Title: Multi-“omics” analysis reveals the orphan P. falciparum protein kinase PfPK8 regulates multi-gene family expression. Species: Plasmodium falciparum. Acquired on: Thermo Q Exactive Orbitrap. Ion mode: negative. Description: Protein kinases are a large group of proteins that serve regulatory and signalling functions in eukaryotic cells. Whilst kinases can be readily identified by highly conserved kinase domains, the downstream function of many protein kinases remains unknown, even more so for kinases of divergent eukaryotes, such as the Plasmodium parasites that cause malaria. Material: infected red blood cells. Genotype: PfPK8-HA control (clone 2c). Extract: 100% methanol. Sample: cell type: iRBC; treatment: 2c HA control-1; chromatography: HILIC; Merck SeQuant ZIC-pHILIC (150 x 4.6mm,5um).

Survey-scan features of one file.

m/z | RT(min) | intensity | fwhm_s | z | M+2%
548.826 | 26.15 | 2.3e5 | 9 | - | -
162.980 | 26.15 | 1.0e5 | 7 | - | -
431.868 | 26.17 | 5.2e5 | 5 | - | -
124.972 | 26.17 | 5.1e5 | 7 | - | -
749.762 | 26.17 | 4.4e5 | 4 | - | -
614.802 | 26.17 | 4.4e5 | 12 | - | -
146.980 | 26.17 | 3.1e5 | 11 | - | -
873.379 | 26.17 | 3.0e5 | 9 | - | -
473.858 | 26.17 | 2.9e5 | 11 | - | -
719.263 | 26.17 | 2.8e5 | 12 | - | -
663.807 | 26.17 | 2.8e5 | 9 | - | -
228.969 | 26.17 | 2.8e5 | 13 | - | -
115.001 | 26.17 | 2.8e5 | 16 | - | -
122.982 | 26.17 | 2.4e5 | 16 | - | -
833.743 | 26.17 | 2.4e5 | 10 | - | -
1116.639 | 26.17 | 1.3e5 | 6 | - | -
103.412 | 26.17 | 1.1e5 | 9 | - | -
613.299 | 26.19 | 4.8e5 | 12 | - | -
754.082 | 26.19 | 4.8e5 | 13 | - | -
303.909 | 26.19 | 4.1e5 | 15 | - | -
789.404 | 26.19 | 3.8e5 | 18 | - | -
547.828 | 26.19 | 3.5e5 | 13 | - | -
102.990 | 26.19 | 3.3e5 | 20 | - | -
845.228 | 26.19 | 2.6e5 | 8 | - | -
485.854 | 26.19 | 2.2e5 | 14 | - | -
324.914 | 26.19 | 2.1e5 | 11 | - | -
984.172 | 26.19 | 1.8e5 | 7 | - | -
515.851 | 26.19 | 9.0e4 | 16 | - | -
468.855 | 26.20 | 5.2e5 | 11 | - | -
855.727 | 26.20 | 3.0e5 | 9 | - | -
727.779 | 26.20 | 2.5e5 | 9 | - | -
747.789 | 26.20 | 1.2e5 | 13 | - | -
128.981 | 26.22 | 4.5e5 | 19 | - | -
621.815 | 26.22 | 4.3e5 | 13 | - | -
970.686 | 26.22 | 4.2e5 | 9 | - | -
91.639 | 26.22 | 4.1e5 | 12 | - | -
495.841 | 26.22 | 4.0e5 | 6 | - | -
864.723 | 26.22 | 3.7e5 | 9 | - | -
1003.665 | 26.22 | 3.4e5 | 6 | - | -
420.865 | 26.22 | 3.0e5 | 11 | - | -
648.118 | 26.22 | 2.5e5 | 11 | - | -
315.401 | 26.22 | 2.4e5 | 7 | - | -
145.984 | 26.22 | 1.7e5 | 18 | - | -
136.983 | 26.22 | 1.2e5 | 19 | - | -
100.218 | 26.22 | 9.8e4 | 18 | - | -
866.718 | 26.23 | 5.1e5 | 6 | - | -
983.671 | 26.23 | 4.8e5 | 9 | - | -
666.281 | 26.23 | 4.6e5 | 9 | 2 | -
101.989 | 26.23 | 4.5e5 | 21 | - | -
950.689 | 26.23 | 4.4e5 | 14 | - | -
537.833 | 26.23 | 3.7e5 | 14 | - | -
560.317 | 26.23 | 3.6e5 | 11 | - | -
112.978 | 26.23 | 2.8e5 | 19 | - | -
164.964 | 26.23 | 2.8e5 | 12 | - | -
838.058 | 26.23 | 2.7e5 | 24 | - | -
655.291 | 26.23 | 2.3e5 | 9 | - | -
124.983 | 26.23 | 2.3e5 | 16 | - | -
792.244 | 26.23 | 1.5e5 | 17 | - | -
705.798 | 26.23 | 1.3e5 | 11 | - | -
633.295 | 26.25 | 4.4e5 | 4 | - | -
568.833 | 26.25 | 4.2e5 | 12 | - | -
100.996 | 26.25 | 3.0e5 | 4 | - | -
811.760 | 26.25 | 2.8e5 | 5 | - | -
716.789 | 26.25 | 2.8e5 | 7 | - | -
780.759 | 26.25 | 2.6e5 | 13 | - | -
261.918 | 26.25 | 1.4e5 | 13 | - | -
931.192 | 26.25 | 1.2e5 | 7 | - | -
944.020 | 26.25 | 1.2e5 | 14 | - | -
527.333 | 26.25 | 1.1e5 | 12 | - | -
164.978 | 26.25 | 1.0e5 | 9 | - | -
100.002 | 26.25 | 8.7e4 | 8 | - | -
643.798 | 26.27 | 4.0e5 | 12 | - | -
1098.654 | 26.27 | 3.9e5 | 16 | - | -
739.262 | 26.27 | 3.1e5 | 7 | - | -
186.972 | 26.27 | 2.7e5 | 13 | - | -
886.726 | 26.27 | 2.3e5 | 14 | - | -
895.368 | 26.27 | 2.1e5 | 12 | - | -
769.772 | 26.27 | 2.0e5 | 15 | - | -
188.907 | 26.27 | 1.6e5 | 16 | - | -
202.953 | 26.27 | 1.3e5 | 15 | - | -
140.985 | 26.27 | 7.4e4 | 12 | - | -
707.771 | 26.28 | 3.6e5 | 12 | - | -
860.045 | 26.28 | 2.9e5 | 11 | - | -
112.993 | 26.28 | 2.5e5 | 19 | - | -
661.450 | 26.28 | 2.4e5 | 8 | - | -
206.960 | 26.28 | 1.3e5 | 18 | - | -
242.947 | 26.28 | 1.1e5 | 19 | - | -
100.980 | 26.30 | 5.1e5 | 7 | - | -
334.939 | 26.30 | 4.7e5 | 10 | - | -
580.314 | 26.30 | 3.1e5 | 7 | 2 | -
686.278 | 26.30 | 3.1e5 | 11 | 2 | -
163.964 | 26.30 | 3.0e5 | 7 | - | -
144.989 | 26.30 | 2.9e5 | 10 | - | -
813.735 | 26.30 | 2.7e5 | 13 | - | -
258.942 | 26.30 | 2.1e5 | 15 | - | -
162.942 | 26.30 | 1.6e5 | 10 | - | -
140.990 | 26.30 | 1.2e5 | 14 | - | -
236.960 | 26.30 | 8.9e4 | 6 | - | -
269.928 | 26.31 | 2.1e5 | 4 | - | -
610.826 | 26.31 | 1.9e5 | 4 | - | -
